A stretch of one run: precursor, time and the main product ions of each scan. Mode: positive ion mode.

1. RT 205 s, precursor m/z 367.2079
m/z | Rel. Int.
:-: | :-:
165.0472 | 170
193.1193 | 134
209.1153 | 60
211.1000 | 152
215.1236 | 166
241.1031 | 131
245.0497 | 88
245.1494 | 166
251.1216 | 166
251.1463 | 223
252.1281 | 184
260.0994 | 71
265.1368 | 127
267.1594 | 124
291.1468 | 159
293.1434 | 170
299.0848 | 177
301.7961 | 60
305.1310 | 170
309.0753 | 145
309.1710 | 244
310.1678 | 117
313.1681 | 134
328.9383 | 102
349.2004 | 81
351.1779 | 42
365.1376 | 152
365.1938 | 208
365.2213 | 163
367.2111 | 1000

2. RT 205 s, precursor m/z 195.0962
m/z | Rel. Int.
:-: | :-:
134.9961 | 362
176.1526 | 276
184.0900 | 440
193.1137 | 414
195.0969 | 1000

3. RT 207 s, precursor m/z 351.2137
m/z | Rel. Int.
:-: | :-:
98.9821 | 185
160.1295 | 105
167.1194 | 69
220.0020 | 124
230.0619 | 127
232.0705 | 167
235.0815 | 116
235.1029 | 298
236.0895 | 146
265.1497 | 116
278.1041 | 193
289.0520 | 178
293.1392 | 167
295.1605 | 127
296.0467 | 69
299.1674 | 204
304.1167 | 29
307.1784 | 146
318.6541 | 76
320.1941 | 87
323.0492 | 182
323.1244 | 189
330.3799 | 116
334.8805 | 102
349.1355 | 284
349.1983 | 149
351.2133 | 1000

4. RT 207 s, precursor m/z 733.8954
m/z | Rel. Int.
:-: | :-:
183.0976 | 342
195.2462 | 369
229.1090 | 369
237.0231 | 486
289.1806 | 387
301.0808 | 342
302.9830 | 468
311.1183 | 441
331.1544 | 495
358.1561 | 378
370.9567 | 351
392.3015 | 387
395.2553 | 414
406.2505 | 459
417.0793 | 423
432.1241 | 387
446.2407 | 396
459.0862 | 405
459.2398 | 495
475.2629 | 405
486.8863 | 378
504.2739 | 423
509.1523 | 342
521.1713 | 414
537.3318 | 360
561.1769 | 360
571.3488 | 360
589.2969 | 432
591.2454 | 477
602.8278 | 351
618.8170 | 369
679.3002 | 441
701.2485 | 342
704.1235 | 396
713.6181 | 342
733.8876 | 1000

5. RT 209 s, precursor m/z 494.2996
m/z | Rel. Int.
:-: | :-:
133.0836 | 252
134.0866 | 202
161.1132 | 165
161.8567 | 248
177.1108 | 372
199.1243 | 257
221.1342 | 266
221.1548 | 395
227.8397 | 229
243.1484 | 408
261.1629 | 197
265.1605 | 445
287.1866 | 197
291.1638 | 206
309.1873 | 183
340.7180 | 239
344.1243 | 197
346.0540 | 170
374.1348 | 234
395.6710 | 216
397.1370 | 239
419.7580 | 261
423.0179 | 220
432.0042 | 170
433.1797 | 197
442.2623 | 252
457.1441 | 183
465.1482 | 234
472.2829 | 188
472.7890 | 280
473.9171 | 252
479.2191 | 225
479.3455 | 206
492.2230 | 225
492.3024 | 427
494.2972 | 1000

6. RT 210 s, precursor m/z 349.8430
m/z | Rel. Int.
:-: | :-:
95.0753 | 579
121.1020 | 329
177.8842 | 381
189.0452 | 566
214.1877 | 671
224.0437 | 737
234.0697 | 618
235.0833 | 513
249.1791 | 553
252.0871 | 539
254.9960 | 658
255.2280 | 474
259.0894 | 434
277.0995 | 671
277.2155 | 381
285.2180 | 421
286.1699 | 513
286.9481 | 684
287.1605 | 500
293.0821 | 526
293.1361 | 566
297.1744 | 658
304.6723 | 513
305.1310 | 618
327.7087 | 355
328.1267 | 710
333.2002 | 1000
341.1589 | 592
342.0122 | 355
344.2609 | 342
347.1470 | 342
349.8404 | 605

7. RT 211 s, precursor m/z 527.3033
m/z | Rel. Int.
:-: | :-:
102.0628 | 206
133.0841 | 639
140.0272 | 181
156.0734 | 206
166.0874 | 238
177.1069 | 383
188.1051 | 199
197.0998 | 195
199.1232 | 325
210.1239 | 188
230.1495 | 220
232.1263 | 325
254.1409 | 805
276.1546 | 357
295.6873 | 217
297.3047 | 271
298.1636 | 202
305.1519 | 184
311.0980 | 173
318.2000 | 209
320.1870 | 195
327.2117 | 188
334.0835 | 195
364.2074 | 220
408.4878 | 188
433.2584 | 177
441.2731 | 242
483.2660 | 181
505.2993 | 170
510.7837 | 199
516.3121 | 271
516.8160 | 173
524.8304 | 906
525.2778 | 173
525.3266 | 570
527.3022 | 1000

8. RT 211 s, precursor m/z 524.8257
m/z | Rel. Int.
:-: | :-:
119.0326 | 359
124.8359 | 331
125.0539 | 310
146.0175 | 401
150.9669 | 408
181.0419 | 366
188.0969 | 317
232.1299 | 739
244.1658 | 472
254.1339 | 324
265.1595 | 324
276.1547 | 408
295.6873 | 338
299.1606 | 352
321.1849 | 472
325.1093 | 317
325.2743 | 401
342.1370 | 423
343.1209 | 394
344.1146 | 401
361.7247 | 324
376.1028 | 303
398.1687 | 324
408.2746 | 303
419.2118 | 366
483.7868 | 437
498.4750 | 359
505.2911 | 535
509.2511 | 303
516.3090 | 338
521.1487 | 296
522.3169 | 296
523.2632 | 472
523.3134 | 296
524.8279 | 1000

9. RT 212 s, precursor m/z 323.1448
m/z | Rel. Int.
:-: | :-:
123.0788 | 162
187.1428 | 89
200.0949 | 158
207.0999 | 162
221.2583 | 65
224.0734 | 150
230.1554 | 190
234.9229 | 206
261.0534 | 93
261.1821 | 158
262.1897 | 178
264.1655 | 125
277.0961 | 202
284.8315 | 142
291.8024 | 77
304.1583 | 158
307.1469 | 109
321.1277 | 162
321.1580 | 150
321.2384 | 89
323.1439 | 1000

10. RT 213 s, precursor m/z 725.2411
m/z | Rel. Int.
:-: | :-:
140.0768 | 442
182.0462 | 505
197.0802 | 347
233.0416 | 379
243.1065 | 347
265.1108 | 442
322.0056 | 358
327.2044 | 347
333.1601 | 516
335.0370 | 484
344.1020 | 484
355.0782 | 453
361.1564 | 347
382.2408 | 358
403.2237 | 389
415.0983 | 442
456.2635 | 379
478.2828 | 474
497.2777 | 347
501.7789 | 463
557.5856 | 379
600.6992 | 453
601.0260 | 421
607.2822 | 442
632.2201 | 379
641.0826 | 411
686.6591 | 621
696.8759 | 568
713.7137 | 631
714.9849 | 495
721.4072 | 568
721.8947 | 411
722.4166 | 495
722.5931 | 358
722.7001 | 642
725.2477 | 1000

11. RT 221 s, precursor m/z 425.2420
m/z | Rel. Int.
:-: | :-:
97.1199 | 273
102.0628 | 358
102.0849 | 290
124.0767 | 256
133.0808 | 597
166.0817 | 301
177.1108 | 335
186.1180 | 267
188.1002 | 1000
208.1180 | 358
209.1212 | 273
210.1210 | 369
221.1519 | 312
222.1385 | 318
225.2309 | 261
232.1264 | 347
235.8054 | 278
237.1519 | 295
238.0626 | 256
243.1519 | 483
251.1527 | 307
257.8258 | 409
258.1518 | 284
265.2309 | 301
266.1618 | 267
277.8156 | 307
322.9564 | 290
347.1767 | 278
353.2171 | 477
380.2206 | 256
381.1252 | 318
394.9193 | 301
411.7887 | 335
423.1039 | 352
423.2225 | 580
425.2387 | 795

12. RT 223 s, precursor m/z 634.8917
m/z | Rel. Int.
:-: | :-:
140.0415 | 656
177.1089 | 737
181.0407 | 853
181.1210 | 721
266.1715 | 689
275.7925 | 672
291.1569 | 820
331.1219 | 820
353.2190 | 721
365.0091 | 541
371.2135 | 557
373.1216 | 623
374.6801 | 770
410.1327 | 574
439.2646 | 656
463.1545 | 606
479.2365 | 606
493.0842 | 606
543.0208 | 574
547.5190 | 541
558.1827 | 754
571.5200 | 557
572.0911 | 541
589.6786 | 672
596.1185 | 754
607.1498 | 656
612.8710 | 656
631.6700 | 721
631.8300 | 541
632.1953 | 918
633.1313 | 606
633.3364 | 557
634.8951 | 1000

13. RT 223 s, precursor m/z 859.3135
m/z | Rel. Int.
:-: | :-:
195.0627 | 232
199.0632 | 355
207.0570 | 355
214.1556 | 284
215.1411 | 264
226.2055 | 303
266.8537 | 264
286.1429 | 258
288.0548 | 335
302.1142 | 226
310.1362 | 232
315.2069 | 310
327.1037 | 232
331.1545 | 258
335.1901 | 252
378.0543 | 239
441.1523 | 1000
441.2856 | 323
442.1515 | 406
442.2518 | 239
459.1716 | 264
482.2384 | 264
501.2085 | 252
541.9965 | 252
611.2020 | 232
627.1766 | 245
642.5044 | 355
650.3773 | 252
653.1563 | 316
767.1794 | 245
794.2297 | 284
797.7669 | 258
829.1814 | 381
855.4016 | 478
857.4749 | 239
857.6439 | 258

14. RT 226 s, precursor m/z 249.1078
m/z | Rel. Int.
:-: | :-:
107.0501 | 625
132.1030 | 409
135.0447 | 500
168.0005 | 602
187.1483 | 602
207.0800 | 489
207.9458 | 250
208.0979 | 432
209.0932 | 625
213.0562 | 580
218.0919 | 591
219.0055 | 432
224.1659 | 489
233.1876 | 500
239.8656 | 557
244.0512 | 386
249.1080 | 1000

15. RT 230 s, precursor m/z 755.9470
m/z | Rel. Int.
:-: | :-:
84.0091 | 152
167.0730 | 155
173.0809 | 197
179.0725 | 172
221.1368 | 162
223.8797 | 166
331.1180 | 193
336.1414 | 183
339.1729 | 159
367.1754 | 152
395.0612 | 203
395.2432 | 148
408.6603 | 141
489.8412 | 159
525.9384 | 176
545.0999 | 141
554.2164 | 141
578.4818 | 141
608.7244 | 207
670.1759 | 145
685.2827 | 179
708.9841 | 248
709.0742 | 152
722.9618 | 169
725.4038 | 159
725.9560 | 183
726.9053 | 159
744.9470 | 141
745.4902 | 152
752.2812 | 152
753.0674 | 172
753.2531 | 262
753.4763 | 290
753.9674 | 279
754.2858 | 290
755.9442 | 1000

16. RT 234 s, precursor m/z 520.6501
m/z | Rel. Int.
:-: | :-:
150.9594 | 333
155.0936 | 895
156.1006 | 544
177.1115 | 421
179.0406 | 368
199.1280 | 430
221.1366 | 965
222.1352 | 421
233.7864 | 377
234.1578 | 544
241.0319 | 412
243.1458 | 518
244.1438 | 342
248.0712 | 342
265.1698 | 1000
269.0687 | 360
287.1805 | 430
291.0515 | 360
309.0680 | 333
309.6876 | 956
325.0946 | 360
343.1132 | 482
365.7887 | 412
379.2080 | 333
395.2353 | 333
429.1710 | 395
430.9663 | 386
453.9496 | 456
455.1163 | 404
459.0092 | 438
471.1285 | 333
479.2579 | 324
492.4565 | 412
503.2954 | 324
517.4885 | 395
518.9654 | 482

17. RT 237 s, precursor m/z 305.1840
m/z | Rel. Int.
:-: | :-:
225.1590 | 135
232.2281 | 99
236.0374 | 111
245.1499 | 1000
245.9413 | 50
246.0506 | 99
246.1528 | 79
276.1097 | 137
277.0298 | 96
287.1299 | 79
289.1805 | 137
300.8735 | 47
303.1726 | 114
305.1818 | 140

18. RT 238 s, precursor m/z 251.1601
m/z | Rel. Int.
:-: | :-:
145.9141 | 169
155.0284 | 155
169.1192 | 169
173.0602 | 164
189.0069 | 77
201.0082 | 63
203.0731 | 251
209.0895 | 217
218.0906 | 217
231.1196 | 159
232.0736 | 159
233.1481 | 193
235.1304 | 145
241.1093 | 193
247.8302 | 111
249.1132 | 372
249.1464 | 155
251.1611 | 1000

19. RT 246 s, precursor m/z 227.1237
m/z | Rel. Int.
:-: | :-:
81.9677 | 163
99.9605 | 69
131.0141 | 176
145.9236 | 106
180.1233 | 167
184.9846 | 118
189.1299 | 147
206.0987 | 90
209.0852 | 212
210.1496 | 90
227.1232 | 1000

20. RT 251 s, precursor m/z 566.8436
m/z | Rel. Int.
:-: | :-:
146.0896 | 411
177.1134 | 425
178.1125 | 404
190.1110 | 383
196.0841 | 383
199.1229 | 1000
212.1305 | 411
221.1383 | 709
243.0661 | 418
243.1468 | 475
265.1648 | 801
279.8425 | 780
280.1822 | 369
301.8417 | 433
337.2042 | 433
337.2371 | 461
353.2207 | 702
407.2378 | 433
428.9858 | 482
429.6620 | 440
440.1324 | 369
443.1813 | 376
469.2516 | 411
481.9325 | 468
497.0825 | 461
514.4963 | 546
545.0306 | 440
550.8021 | 425
558.5353 | 418
561.5729 | 454
563.3522 | 525
564.2444 | 376
565.2262 | 723
565.2828 | 440

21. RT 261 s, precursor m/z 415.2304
m/z | Rel. Int.
:-: | :-:
96.9826 | 165
125.0962 | 235
131.0460 | 161
134.1142 | 198
189.1053 | 140
203.9332 | 95
227.1172 | 132
231.0560 | 140
233.0659 | 185
245.1431 | 115
253.0642 | 198
263.0992 | 185
275.1517 | 148
278.1837 | 156
301.1325 | 58
311.1779 | 136
314.0138 | 111
336.1526 | 173
358.7400 | 206
359.2528 | 123
372.0959 | 173
381.1677 | 161
395.7223 | 62
396.1698 | 230
396.4193 | 185
397.2184 | 230
400.2879 | 132
412.2974 | 123
412.3499 | 107
413.2076 | 177
413.2718 | 132
413.3567 | 95
415.2298 | 1000

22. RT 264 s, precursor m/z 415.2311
m/z | Rel. Int.
:-: | :-:
97.0943 | 281
102.0608 | 205
125.0940 | 211
155.0978 | 422
165.0471 | 222
167.1091 | 205
172.1006 | 232
187.0993 | 135
191.1029 | 211
207.0656 | 216
209.1498 | 216
213.0300 | 189
223.8858 | 200
227.1251 | 173
227.1762 | 189
263.1283 | 54
264.1041 | 286
265.1141 | 168
279.1871 | 276
301.1326 | 130
305.0892 | 243
322.8418 | 49
330.1304 | 227
335.7076 | 254
353.1945 | 216
355.2095 | 178
369.1421 | 211
371.2289 | 162
379.2431 | 205
381.1172 | 200
397.2638 | 184
399.1421 | 211
399.2455 | 189
413.2111 | 243
413.2731 | 243
415.2285 | 1000

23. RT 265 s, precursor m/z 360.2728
m/z | Rel. Int.
:-: | :-:
105.0662 | 164
133.0837 | 200
167.0705 | 220
171.0605 | 144
187.7777 | 210
192.9202 | 179
209.0779 | 103
236.0987 | 210
250.0909 | 133
254.2084 | 200
271.1851 | 159
272.8918 | 205
277.0663 | 200
285.0902 | 179
288.0987 | 190
291.0856 | 169
298.8748 | 190
323.1673 | 46
344.0393 | 174
358.3105 | 277
360.2734 | 1000

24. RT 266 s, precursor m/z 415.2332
m/z | Rel. Int.
:-: | :-:
115.0837 | 567
150.0853 | 371
163.0715 | 371
171.1034 | 485
177.1095 | 443
181.0459 | 381
189.0861 | 351
191.0718 | 825
192.0448 | 433
207.0941 | 443
210.1121 | 464
219.0495 | 402
227.1278 | 371
228.1249 | 557
297.2152 | 392
310.1044 | 351
319.2224 | 412
321.2345 | 381
328.1661 | 485
352.9998 | 412
353.2092 | 577
357.2111 | 577
359.6827 | 526
366.2341 | 454
371.2324 | 402
379.2428 | 495
385.0900 | 371
385.2072 | 392
387.1351 | 423
396.3240 | 381
397.2199 | 433
398.2319 | 567
399.1339 | 361
413.2072 | 412
413.3128 | 351
415.2327 | 1000

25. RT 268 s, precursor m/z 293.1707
m/z | Rel. Int.
:-: | :-:
101.8778 | 108
102.0888 | 392
148.0347 | 275
158.1186 | 292
160.1350 | 1000
161.1322 | 658
162.0085 | 375
177.9690 | 408
183.0948 | 267
184.1330 | 467
224.1358 | 333
226.0617 | 317
235.1363 | 350
257.1836 | 375
267.0941 | 425
269.0850 | 258
275.1581 | 258
291.1975 | 375
293.1704 | 408

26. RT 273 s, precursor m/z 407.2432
m/z | Rel. Int.
:-: | :-:
100.0243 | 729
121.0954 | 481
143.1079 | 556
152.0103 | 346
156.9447 | 506
161.1005 | 629
169.1968 | 420
174.0249 | 494
197.0495 | 358
222.9904 | 395
249.9745 | 667
269.2158 | 395
271.1654 | 617
278.1971 | 556
293.1672 | 531
295.1537 | 432
323.1494 | 654
323.2173 | 605
327.1397 | 654
340.0570 | 568
344.6560 | 370
345.2030 | 469
347.1506 | 407
347.2136 | 457
348.1859 | 704
359.0945 | 519
362.1669 | 481
363.2016 | 556
364.0174 | 519
365.6823 | 556
379.1733 | 346
382.2214 | 420
387.2803 | 407
405.1602 | 556
405.2278 | 1000
405.2539 | 889

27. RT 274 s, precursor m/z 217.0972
m/z | Rel. Int.
:-: | :-:
129.9933 | 166
132.0526 | 162
158.8778 | 195
217.1004 | 1000

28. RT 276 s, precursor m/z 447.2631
m/z | Rel. Int.
:-: | :-:
123.0700 | 639
139.1080 | 656
174.0222 | 820
198.2077 | 524
203.0588 | 738
203.1638 | 377
214.1235 | 967
223.1330 | 459
241.1339 | 688
259.1566 | 918
275.1252 | 344
288.1392 | 459
291.1501 | 836
294.1595 | 639
296.2042 | 1000
309.2536 | 836
313.1750 | 705
314.0173 | 524
328.8913 | 951
329.0465 | 590
347.1542 | 590
356.1965 | 574
360.0265 | 672
384.1925 | 606
385.0238 | 590
387.2489 | 688
389.1819 | 508
421.8969 | 590
425.1241 | 475
429.2331 | 344
430.2520 | 656
438.3765 | 771
445.2115 | 721
445.2826 | 721

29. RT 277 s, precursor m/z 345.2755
m/z | Rel. Int.
:-: | :-:
81.1016 | 134
106.0436 | 191
120.1163 | 94
121.9181 | 166
135.0031 | 105
161.1334 | 177
172.1111 | 141
209.1183 | 170
213.1434 | 134
220.1704 | 148
222.8122 | 126
226.0469 | 105
226.2144 | 1000
227.2144 | 477
227.2693 | 112
236.0682 | 123
247.0695 | 90
255.0913 | 162
270.9362 | 119
272.0740 | 173
274.0899 | 79
287.2064 | 116
310.1678 | 97
311.1851 | 159
313.7319 | 144
321.6523 | 184
323.8152 | 123
327.2118 | 90
328.2638 | 144
343.0565 | 166
343.7331 | 123
345.2729 | 823

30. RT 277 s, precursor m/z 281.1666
m/z | Rel. Int.
:-: | :-:
107.9663 | 1000
112.9799 | 868
127.1479 | 698
185.1066 | 623
199.0717 | 340
208.0835 | 717
211.0711 | 792
211.1723 | 811
213.0911 | 471
221.1104 | 623
233.0630 | 887
234.9230 | 415
238.1857 | 642
239.1111 | 566
240.0229 | 660
263.1445 | 415
263.1768 | 566
265.2484 | 528
266.2852 | 528

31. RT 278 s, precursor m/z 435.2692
m/z | Rel. Int.
:-: | :-:
127.0402 | 150
154.0932 | 175
158.8528 | 154
167.0680 | 154
177.1167 | 229
227.1043 | 171
237.9800 | 179
247.0600 | 167
256.1158 | 229
262.8927 | 221
265.1335 | 150
277.1989 | 146
279.2337 | 208
281.1524 | 196
281.1758 | 179
287.1739 | 229
293.1264 | 154
301.9931 | 162
302.7371 | 188
319.0876 | 158
355.0783 | 154
355.7536 | 225
357.1136 | 146
371.0487 | 183
375.2003 | 208
377.1378 | 175
386.2237 | 146
387.2372 | 162
392.6682 | 208
409.1839 | 196
417.2623 | 171
419.2769 | 188
432.3062 | 158
432.3641 | 196
433.2484 | 454
435.2681 | 1000

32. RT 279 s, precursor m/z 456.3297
m/z | Rel. Int.
:-: | :-:
148.1171 | 608
176.0311 | 635
179.0726 | 513
188.0942 | 622
209.0578 | 257
218.0788 | 1000
218.2022 | 757
227.1253 | 149
250.9256 | 500
251.1337 | 324
254.0752 | 460
294.1528 | 500
303.1527 | 392
306.2270 | 770
319.1303 | 365
334.8550 | 892
346.2687 | 567
354.2313 | 581
355.0558 | 419
355.1270 | 473
361.1792 | 635
397.1766 | 473
413.2516 | 351
414.2515 | 554
417.2501 | 176
427.1002 | 243
436.2750 | 567
437.2523 | 513
439.2312 | 608
452.2428 | 378
454.2043 | 608
454.3528 | 581
454.7601 | 433

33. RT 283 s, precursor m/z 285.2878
m/z | Rel. Int.
:-: | :-:
88.9200 | 79
111.0756 | 44
121.1151 | 71
122.8404 | 95
131.0779 | 77
160.9868 | 69
165.1621 | 88
169.0777 | 90
177.0199 | 88
178.1656 | 59
184.0628 | 95
187.1699 | 84
192.1110 | 37
203.1694 | 77
209.1842 | 38
215.1847 | 75
220.1347 | 62
223.0646 | 60
227.1731 | 75
238.1855 | 33
240.2312 | 600
241.2392 | 90
246.1098 | 37
265.1819 | 38
285.2888 | 1000

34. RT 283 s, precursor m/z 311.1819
m/z | Rel. Int.
:-: | :-:
90.9413 | 253
91.0495 | 300
102.0627 | 406
105.0702 | 271
125.0842 | 282
137.1293 | 323
155.1076 | 212
180.1206 | 335
182.0139 | 218
193.9968 | 253
235.0692 | 235
253.1369 | 88
253.7516 | 88
256.1028 | 94
256.2908 | 76
258.0588 | 212
275.1879 | 153
282.7294 | 271
291.2518 | 235
293.1773 | 212
295.2356 | 212
304.0055 | 212
309.1203 | 477
309.2093 | 329
311.1849 | 1000

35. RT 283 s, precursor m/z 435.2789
m/z | Rel. Int.
:-: | :-:
109.0941 | 394
121.0209 | 481
135.0029 | 606
136.9107 | 288
166.2021 | 413
175.0738 | 240
205.1199 | 442
221.0303 | 307
253.1591 | 471
262.9409 | 394
279.9156 | 644
280.1387 | 250
284.9623 | 327
315.0972 | 307
317.7061 | 288
322.2090 | 433
335.1826 | 375
342.0598 | 538
353.1606 | 385
356.0574 | 327
365.2979 | 433
370.6844 | 356
376.9744 | 750
391.1944 | 500
395.0811 | 307
397.1922 | 336
397.2318 | 327
397.7397 | 298
398.8358 | 288
399.2373 | 307
413.0976 | 433
415.2279 | 336
417.2498 | 336
432.2355 | 413
433.2089 | 356
433.2579 | 1000

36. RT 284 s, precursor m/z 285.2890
m/z | Rel. Int.
:-: | :-:
89.0532 | 294
106.0782 | 280
112.0951 | 63
121.0952 | 315
141.1881 | 273
162.1375 | 280
165.2130 | 210
173.1514 | 273
210.0714 | 231
210.7903 | 294
223.1297 | 273
224.1296 | 301
225.1407 | 224
228.1066 | 273
229.9679 | 273
240.2273 | 930
241.2315 | 336
244.1777 | 343
244.2306 | 217
262.9954 | 217
265.1427 | 266
267.1393 | 294
267.1979 | 266
270.7554 | 378
283.1441 | 238
283.2211 | 210
285.2899 | 1000

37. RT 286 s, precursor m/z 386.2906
m/z | Rel. Int.
:-: | :-:
112.9544 | 93
129.0736 | 103
144.0950 | 59
145.0474 | 91
160.0261 | 120
177.1072 | 113
184.8790 | 71
223.1448 | 64
233.1083 | 76
239.2339 | 98
271.3126 | 69
272.3100 | 47
272.7404 | 32
286.8365 | 83
287.1062 | 42
298.9572 | 108
324.9618 | 137
326.0497 | 145
327.2258 | 110
355.8358 | 93
361.2355 | 98
368.1942 | 115
371.3167 | 76
381.7621 | 108
386.2896 | 1000

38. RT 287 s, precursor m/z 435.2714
m/z | Rel. Int.
:-: | :-:
121.0648 | 407
124.0745 | 400
134.9638 | 253
155.1078 | 380
168.0727 | 380
193.1055 | 327
209.7548 | 447
219.0998 | 293
245.0747 | 300
245.1402 | 293
269.0038 | 73
271.1328 | 173
319.1518 | 300
322.1201 | 240
341.1958 | 253
351.9952 | 207
357.1063 | 280
374.9538 | 67
376.2149 | 173
376.9711 | 267
383.1209 | 347
383.2105 | 233
395.1844 | 373
400.2444 | 300
411.2155 | 267
416.4296 | 240
417.2707 | 227
433.1426 | 233
433.2033 | 240
433.2573 | 247
435.2733 | 1000

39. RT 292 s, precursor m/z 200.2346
m/z | Rel. Int.
:-: | :-:
101.9423 | 278
110.0964 | 337
156.0636 | 71
185.1041 | 219
187.8843 | 272
200.2354 | 1000

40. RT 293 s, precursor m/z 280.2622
m/z | Rel. Int.
:-: | :-:
95.9213 | 209
98.9742 | 196
99.0732 | 239
109.0796 | 215
136.0433 | 405
150.0928 | 251
179.9579 | 227
280.2614 | 1000

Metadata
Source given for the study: Homo sapiens
Mass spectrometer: maXis
Project: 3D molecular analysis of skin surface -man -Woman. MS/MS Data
